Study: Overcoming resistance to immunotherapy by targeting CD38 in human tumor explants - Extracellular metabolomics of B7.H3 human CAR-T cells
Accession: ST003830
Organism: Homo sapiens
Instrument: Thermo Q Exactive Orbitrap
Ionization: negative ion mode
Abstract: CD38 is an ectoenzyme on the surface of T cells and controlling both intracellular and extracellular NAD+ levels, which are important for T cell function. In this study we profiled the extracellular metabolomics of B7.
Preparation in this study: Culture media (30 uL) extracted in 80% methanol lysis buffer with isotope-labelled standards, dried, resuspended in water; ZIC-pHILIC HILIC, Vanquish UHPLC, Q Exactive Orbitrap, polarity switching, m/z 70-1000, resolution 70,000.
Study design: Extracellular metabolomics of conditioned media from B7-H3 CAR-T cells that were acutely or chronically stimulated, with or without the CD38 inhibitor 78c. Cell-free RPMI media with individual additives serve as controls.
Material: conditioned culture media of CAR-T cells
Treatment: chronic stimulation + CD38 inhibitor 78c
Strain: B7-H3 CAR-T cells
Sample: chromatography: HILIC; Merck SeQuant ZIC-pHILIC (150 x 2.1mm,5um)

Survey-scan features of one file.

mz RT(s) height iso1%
203.082 452 5.4e5 -
340.052 452 4.9e5 -
465.105 452 4.4e5 -
275.040 453 2.9e6 13
287.040 453 8.3e5 -
359.062 453 8.1e5 -
453.088 453 6.6e5 -
349.078 453 4.5e5 -
332.135 453 3.9e5 -
256.065 453 3.8e5 -
201.004 453 3.7e5 -
469.083 453 3.6e5 -
279.098 453 2.9e5 -
249.061 454 1.9e6 -
259.045 454 1.6e6 -
420.119 454 1.5e6 -
300.039 454 1.3e6 -
265.056 454 1.0e6 -
287.058 454 8.8e5 -
442.016 454 8.5e5 -
153.019 454 7.7e5 -
255.035 454 6.9e5 -
311.115 454 6.7e5 -
333.012 454 6.5e5 -
405.104 454 5.5e5 -
352.089 454 4.5e5 -
530.119 454 4.3e5 -
320.044 454 4.1e5 -
183.029 454 3.3e5 -
218.038 454 3.3e5 -
173.045 454 3.3e5 -
159.030 454 3.1e5 -
405.132 454 3.1e5 -
162.056 454 2.9e5 -
391.000 454 2.8e5 -
531.115 455 1.7e6 20
243.050 455 1.2e6 -
141.019 455 1.0e6 -
364.039 455 9.0e5 -
399.096 455 8.9e5 -
185.056 455 7.6e5 -
120.066 455 7.3e5 -
260.053 455 7.3e5 -
361.140 455 5.0e5 -
155.035 455 4.9e5 -
586.179 455 4.4e5 -
339.110 455 4.0e5 -
377.090 455 3.7e5 -
242.041 455 3.1e5 -
183.041 455 3.0e5 -
354.083 455 2.9e5 -
487.091 455 2.8e5 -
216.087 456 1.5e6 11
119.050 456 9.4e5 -
393.149 456 6.8e5 -
181.063 456 6.0e5 -
169.014 456 5.9e5 -
391.154 456 5.1e5 -
257.030 456 4.7e5 -
212.075 456 3.3e5 -
134.061 456 3.0e5 -
464.118 456 2.9e5 -
534.145 456 2.9e5 -
443.012 458 2.8e6 19
172.958 458 2.1e6 -
163.040 458 1.7e6 10
354.032 458 1.2e6 15
252.087 458 1.2e6 27
495.137 458 1.1e6 24
287.051 458 8.6e5 27
154.947 458 7.9e5 -
189.090 458 7.6e5 -
218.022 458 6.1e5 -
198.954 458 6.0e5 -
220.046 458 3.1e5 -
258.062 458 2.9e5 -
168.078 459 2.1e6 10
264.077 459 1.2e6 -
207.996 459 6.1e5 -
595.098 459 6.0e5 36
152.035 459 4.9e5 -
180.055 459 4.7e5 -
189.076 459 4.2e5 -
291.072 459 4.0e5 -
476.104 459 4.0e5 -
345.083 459 3.3e5 -
145.062 459 3.1e5 -
447.859 459 2.9e5 -
208.993 460 1.9e6 -
374.078 460 1.1e6 -
304.981 460 1.0e6 -
203.037 460 5.0e5 -
258.920 460 3.6e5 -
205.083 460 3.5e5 -
379.122 460 2.9e5 -
286.970 461 1.8e6 -
233.047 461 1.5e6 -
285.974 461 5.2e5 -
232.050 461 4.2e5 -
364.948 461 3.3e5 -
139.051 461 3.0e5 -
218.035 462 1.3e6 -
245.030 462 1.2e6 -
117.036 462 1.0e6 -
393.092 462 7.7e5 -
278.068 462 7.6e5 -
305.032 462 6.8e5 -
178.051 462 4.4e5 -
249.043 462 3.9e5 -
303.984 462 3.0e5 -
429.078 462 3.0e5 -
263.058 462 2.9e5 -
170.046 463 8.5e5 -
88.040 463 7.2e5 -
406.063 463 6.5e5 -
328.048 463 3.7e5 -
144.066 463 3.6e5 -
131.046 463 2.8e5 -
533.161 464 4.7e5 -
142.014 466 1.2e6 -
460.090 466 5.1e5 -
371.987 466 4.6e5 -
383.047 466 4.5e5 -
164.056 466 3.9e5 -
212.023 466 3.0e5 -
304.048 467 1.7e6 -
405.079 467 7.1e5 -
364.001 467 6.4e5 -
194.905 467 6.2e5 -
294.009 467 6.0e5 -
224.002 467 3.8e5 -
135.045 468 1.8e6 -
131.018 468 8.8e5 -
303.051 468 4.6e5 -
364.052 468 4.2e5 -
245.114 468 3.6e5 -
196.061 468 3.0e5 -
122.975 468 2.9e5 -
381.078 469 1.9e6 15
231.062 469 1.3e6 -
390.048 469 3.9e5 -
477.203 469 3.4e5 -
361.007 470 2.9e6 14
233.030 470 2.0e6 10
382.063 470 8.8e5 -
235.045 470 6.2e5 -
394.100 470 2.9e5 -
170.997 471 1.5e6 -
360.011 471 9.2e5 -
402.085 471 4.4e5 -
222.098 471 3.7e5 -
572.078 471 3.7e5 -
530.168 471 3.0e5 -
89.028 471 2.9e5 -
187.025 474 1.9e6 9
421.079 474 1.8e6 16
448.114 474 1.5e6 -
397.042 474 5.5e5 -
229.035 474 5.3e5 -
420.083 474 4.4e5 -
322.077 474 4.2e5 -
330.046 474 4.0e5 -
549.055 475 1.1e6 23
481.117 475 1.1e6 -
439.090 475 1.0e6 -
162.041 475 9.6e5 -
317.051 475 9.0e5 -
573.075 475 7.6e5 23
227.078 475 7.3e5 -
103.999 475 6.1e5 -
548.059 475 5.8e5 -
397.116 475 5.6e5 -
463.092 475 5.6e5 -
219.175 475 5.2e5 -
371.046 475 5.1e5 -
288.053 475 5.1e5 -
365.090 475 4.0e5 -
335.079 475 3.3e5 -
482.132 475 2.9e5 -
468.104 476 2.1e6 -
378.072 476 1.9e6 -
176.071 476 7.9e5 -
307.084 476 7.9e5 -
115.020 476 6.5e5 -
480.120 476 6.3e5 -
423.095 476 4.9e5 -
476.869 476 4.5e5 -
571.075 476 4.2e5 -
387.057 476 4.1e5 -
261.109 476 3.9e5 -
715.810 476 3.9e5 -
444.086 476 3.9e5 -
365.073 476 3.8e5 -
480.101 476 3.7e5 -
327.037 476 3.6e5 -
290.051 476 3.4e5 -
451.111 476 3.2e5 -
478.100 476 3.1e5 -
76.970 477 1.5e6 -
445.082 477 1.3e6 -
349.058 477 1.2e6 -
366.073 477 5.8e5 -
531.127 477 4.7e5 -
305.000 477 3.9e5 -
148.991 477 3.7e5 -
491.084 477 3.6e5 -
72.993 477 3.4e5 -
277.073 478 2.5e6 -
348.074 478 2.5e6 -
377.088 478 2.5e6 -
215.032 478 2.0e6 -
397.079 478 1.9e6 -
95.980 478 1.3e6 -
153.017 478 1.1e6 -
470.082 478 9.3e5 -
187.042 478 7.4e5 -
234.061 478 6.9e5 -
217.029 478 6.9e5 -
276.077 478 6.7e5 -
422.111 478 6.7e5 -
127.999 478 6.1e5 -
278.981 478 5.3e5 -
320.079 478 5.2e5 -
371.083 478 5.0e5 -
336.098 478 4.2e5 -
306.100 478 3.7e5 -
659.130 478 3.6e5 -
206.030 478 3.4e5 -
425.110 478 3.1e5 -
272.023 478 3.1e5 -
657.151 478 3.0e5 -
289.961 478 2.8e5 -
129.019 479 2.7e6 10
323.062 479 2.6e6 -
394.080 479 2.0e6 18
471.078 479 1.9e6 23
337.094 479 1.6e6 16
149.045 479 1.3e6 -
205.052 479 1.3e6 -
350.090 479 8.8e5 28
616.087 479 8.0e5 -
553.160 479 8.0e5 -
411.095 479 7.1e5 -
396.095 479 7.0e5 26
465.105 479 6.5e5 -
91.778 479 4.8e5 -
375.091 479 4.4e5 -
393.102 479 3.5e5 -
242.051 479 3.2e5 -
282.033 481 2.2e6 9
85.029 481 2.0e6 -
492.103 481 1.8e6 -
151.996 481 1.7e6 -
293.051 481 1.6e6 -
189.051 481 1.3e6 -
165.040 481 1.1e6 -
364.069 481 1.0e6 -
481.100 481 7.7e5 -
393.083 481 6.4e5 -
73.029 481 4.7e5 -
158.046 481 4.3e5 -
377.072 481 3.5e5 -
392.080 481 3.4e5 -
435.095 481 3.3e5 -
389.167 481 3.3e5 -
232.046 481 3.2e5 -
793.158 481 2.9e5 -
262.056 482 1.3e6 -
547.167 482 1.1e6 25
269.087 482 7.3e5 -
395.100 482 7.2e5 -
308.098 482 4.8e5 -
200.104 482 4.2e5 -
349.094 482 4.1e5 -
594.091 482 3.6e5 -
204.056 482 3.0e5 -
227.103 482 2.9e5 -
367.069 483 2.1e6 -
367.136 483 7.9e5 -
434.110 483 7.6e5 -
95.014 483 6.3e5 -
580.130 483 4.9e5 -
127.007 483 4.2e5 -
419.034 483 3.5e5 -
405.066 483 3.5e5 -
359.119 483 3.4e5 -
209.030 483 3.1e5 -
130.009 483 2.9e5 -
131.035 484 2.5e6 -
352.105 484 2.0e6 17
510.130 484 6.0e5 -
358.046 484 4.6e5 -
566.135 484 3.5e5 -
129.019 485 2.3e6 -
272.088 485 1.8e6 14
511.110 485 8.1e5 28
351.057 485 7.0e5 -
97.029 485 6.9e5 -
351.109 485 6.9e5 -
347.078 485 6.4e5 -
277.085 485 5.4e5 -
99.045 485 5.1e5 -
324.065 485 4.7e5 -
164.056 485 4.7e5 -
380.088 485 4.0e5 -
348.062 485 3.6e5 -
398.082 485 2.9e5 -
359.043 486 2.0e6 14
96.977 486 8.5e5 -
319.067 486 5.0e5 -
383.113 486 4.6e5 -
283.068 486 3.9e5 -
102.028 486 3.7e5 -
125.024 487 1.8e6 -
153.067 487 1.7e6 -
450.105 487 1.4e6 -
123.056 487 1.3e6 -
511.128 487 7.7e5 -
117.036 487 7.0e5 -
406.079 487 5.5e5 -
227.067 487 4.4e5 -
135.056 487 2.8e5 -
361.058 489 3.0e6 15
213.051 489 2.2e6 -
102.056 489 2.2e6 -
255.062 489 1.3e6 -
360.062 489 8.3e5 -
295.079 489 5.2e5 -
389.073 489 4.7e5 -
146.082 489 3.8e5 -
121.040 489 3.5e5 -
362.090 489 3.0e5 -
333.063 489 2.9e5 -
308.079 489 2.9e5 -
447.095 489 2.9e5 -
539.122 490 5.6e5 -
395.063 490 4.3e5 -
403.116 490 3.7e5 -
304.042 491 1.3e6 -
172.001 491 6.5e5 -
189.004 491 6.2e5 -
343.088 491 4.7e5 -
204.999 491 4.4e5 -
190.072 492 8.8e5 -
313.020 492 5.8e5 -
291.065 492 4.5e5 -
336.074 492 4.4e5 -
447.061 492 3.6e5 -
198.954 492 3.5e5 -
533.024 492 3.1e5 -
321.063 492 2.9e5 -
478.136 493 1.0e6 18
116.983 493 8.0e5 -
326.091 493 6.1e5 -
455.047 493 5.3e5 -
408.028 493 3.9e5 -
487.002 493 3.7e5 -
204.015 493 3.7e5 -
151.984 493 3.3e5 -
362.053 494 3.0e6 14
331.047 494 2.3e6 14
409.025 494 1.7e6 -
290.033 494 9.7e5 -
247.093 494 9.0e5 -
330.052 494 6.0e5 -
417.010 494 4.1e5 -
173.082 494 3.9e5 -
294.009 494 3.6e5 -
433.079 494 3.4e5 -
372.971 494 3.1e5 -
243.050 496 1.1e6 13
368.124 496 8.3e5 -
362.986 496 7.5e5 -
344.976 496 6.9e5 -
320.062 496 4.7e5 -
375.057 496 3.9e5 -
477.069 496 3.8e5 -
369.121 497 3.0e6 14
462.105 497 8.3e5 -
230.067 497 3.7e5 -
145.062 497 3.3e5 -
200.056 498 2.5e6 13
345.027 498 1.1e6 -
380.100 498 1.1e6 -
334.058 498 9.6e5 -
348.080 498 7.0e5 -
200.067 498 6.1e5 -
454.120 498 5.8e5 33
165.019 498 3.9e5 -
272.077 498 3.8e5 -
344.031 498 3.4e5 -
181.062 498 3.4e5 -
243.061 498 3.2e5 -
351.037 498 3.2e5 -
132.030 498 2.9e5 -
372.114 499 8.0e5 14
480.153 499 7.3e5 -
370.062 499 6.7e5 -
363.074 499 5.2e5 -
451.126 499 4.1e5 -
